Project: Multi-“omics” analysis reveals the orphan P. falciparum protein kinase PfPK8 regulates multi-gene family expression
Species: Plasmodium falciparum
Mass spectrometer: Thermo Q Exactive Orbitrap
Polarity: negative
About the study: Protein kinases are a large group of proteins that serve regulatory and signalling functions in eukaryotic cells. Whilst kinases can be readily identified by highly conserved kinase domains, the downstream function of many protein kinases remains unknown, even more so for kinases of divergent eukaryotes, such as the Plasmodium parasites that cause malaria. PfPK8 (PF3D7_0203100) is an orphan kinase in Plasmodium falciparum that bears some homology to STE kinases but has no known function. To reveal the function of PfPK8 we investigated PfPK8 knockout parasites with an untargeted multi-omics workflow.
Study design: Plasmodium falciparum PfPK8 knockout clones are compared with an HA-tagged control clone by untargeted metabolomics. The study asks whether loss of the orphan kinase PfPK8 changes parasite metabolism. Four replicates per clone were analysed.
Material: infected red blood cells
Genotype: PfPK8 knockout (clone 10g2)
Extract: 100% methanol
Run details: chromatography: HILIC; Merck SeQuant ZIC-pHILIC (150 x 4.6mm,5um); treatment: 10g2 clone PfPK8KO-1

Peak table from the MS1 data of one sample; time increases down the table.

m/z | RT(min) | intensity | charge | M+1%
228.124 | 7.79 | 3.4e5 | - | -
526.318 | 7.79 | 3.3e5 | - | -
155.035 | 7.79 | 3.3e5 | - | -
126.056 | 7.79 | 3.3e5 | - | -
128.084 | 7.79 | 3.2e5 | - | -
965.666 | 7.79 | 3.2e5 | 1 | 28
723.504 | 7.79 | 3.1e5 | - | -
186.114 | 7.79 | 3.1e5 | - | -
170.082 | 7.79 | 3.1e5 | - | -
513.832 | 7.79 | 3.0e5 | - | -
243.160 | 7.79 | 3.0e5 | - | -
99.045 | 7.79 | 3.0e5 | - | -
187.098 | 7.79 | 2.9e5 | - | -
355.224 | 7.79 | 2.9e5 | - | -
121.077 | 7.79 | 2.8e5 | - | -
169.051 | 7.79 | 2.7e5 | - | -
385.182 | 7.79 | 2.7e5 | - | -
903.664 | 7.79 | 2.6e5 | - | -
285.207 | 7.79 | 2.6e5 | - | -
431.252 | 7.79 | 2.5e5 | - | -
709.488 | 7.79 | 2.4e5 | 1 | 35
131.071 | 7.79 | 2.4e5 | - | -
145.087 | 7.79 | 2.4e5 | - | -
271.191 | 7.79 | 2.4e5 | - | -
112.977 | 7.79 | 2.3e5 | - | -
208.062 | 7.79 | 2.3e5 | - | -
213.114 | 7.79 | 2.2e5 | - | -
141.056 | 7.79 | 2.2e5 | - | -
812.970 | 7.79 | 2.2e5 | 2 | 50
113.024 | 7.79 | 2.2e5 | - | -
97.066 | 7.79 | 2.2e5 | - | -
377.183 | 7.79 | 2.1e5 | - | -
693.493 | 7.79 | 1.9e5 | - | -
231.087 | 7.79 | 1.9e5 | - | -
183.066 | 7.79 | 1.8e5 | - | -
132.049 | 7.79 | 1.8e5 | - | -
255.135 | 7.79 | 1.8e5 | - | -
755.498 | 7.79 | 1.7e5 | - | -
341.208 | 7.79 | 1.7e5 | - | -
245.150 | 7.79 | 1.7e5 | - | -
246.134 | 7.79 | 1.7e5 | - | -
261.136 | 7.79 | 1.7e5 | - | -
239.140 | 7.79 | 1.7e5 | - | -
241.144 | 7.79 | 1.6e5 | - | -
451.831 | 7.79 | 1.4e5 | - | -
230.139 | 7.79 | 1.4e5 | - | -
175.061 | 7.79 | 1.4e5 | - | -
316.131 | 7.79 | 9.6e4 | - | -
823.568 | 7.79 | 9.3e4 | - | -
212.129 | 7.79 | 8.9e4 | - | -
456.306 | 7.79 | 8.7e4 | - | -
453.308 | 7.79 | 8.6e4 | - | -
411.775 | 7.79 | 8.2e4 | - | -
340.224 | 7.79 | 8.2e4 | - | -
654.917 | 7.79 | 7.9e4 | - | -
255.113 | 7.79 | 7.6e4 | - | -
182.046 | 7.79 | 6.6e4 | - | -
161.082 | 7.79 | 5.6e4 | - | -
666.481 | 7.79 | 5.2e4 | - | -
440.251 | 7.81 | 4.6e5 | - | -
471.262 | 7.81 | 3.8e5 | 2 | 40
344.035 | 7.81 | 3.7e5 | 2 | 23
457.247 | 7.81 | 3.6e5 | - | -
224.166 | 7.81 | 3.1e5 | - | -
296.082 | 7.81 | 3.1e5 | - | -
251.103 | 7.81 | 3.0e5 | - | -
231.135 | 7.81 | 2.9e5 | - | -
469.247 | 7.81 | 2.8e5 | 2 | 58
115.040 | 7.81 | 2.6e5 | - | -
595.419 | 7.81 | 2.6e5 | - | -
133.087 | 7.81 | 2.5e5 | - | -
137.036 | 7.81 | 2.5e5 | - | -
258.146 | 7.81 | 2.4e5 | - | -
369.188 | 7.81 | 2.3e5 | - | -
455.323 | 7.81 | 2.2e5 | - | -
515.679 | 7.81 | 2.2e5 | - | -
408.226 | 7.81 | 2.0e5 | - | -
213.012 | 7.81 | 1.8e5 | - | -
660.280 | 7.81 | 1.7e5 | - | -
325.184 | 7.81 | 1.6e5 | - | -
666.415 | 7.81 | 1.6e5 | - | -
482.255 | 7.81 | 1.5e5 | - | -
147.066 | 7.81 | 1.5e5 | - | -
191.083 | 7.81 | 1.4e5 | - | -
150.056 | 7.81 | 1.4e5 | - | -
281.152 | 7.81 | 1.3e5 | - | -
288.156 | 7.81 | 1.3e5 | - | -
135.092 | 7.81 | 1.3e5 | - | -
469.307 | 7.81 | 1.3e5 | - | -
585.293 | 7.81 | 1.3e5 | - | -
295.141 | 7.81 | 1.3e5 | - | -
243.087 | 7.81 | 1.1e5 | - | -
158.082 | 7.81 | 9.8e4 | - | -
164.072 | 7.81 | 7.1e4 | - | -
256.119 | 7.81 | 6.7e4 | - | -
151.040 | 7.81 | 5.9e4 | - | -
297.153 | 7.81 | 5.6e4 | - | -
514.673 | 7.82 | 3.5e5 | - | -
501.665 | 7.82 | 2.7e5 | 2 | 65
668.930 | 7.82 | 1.4e5 | - | -
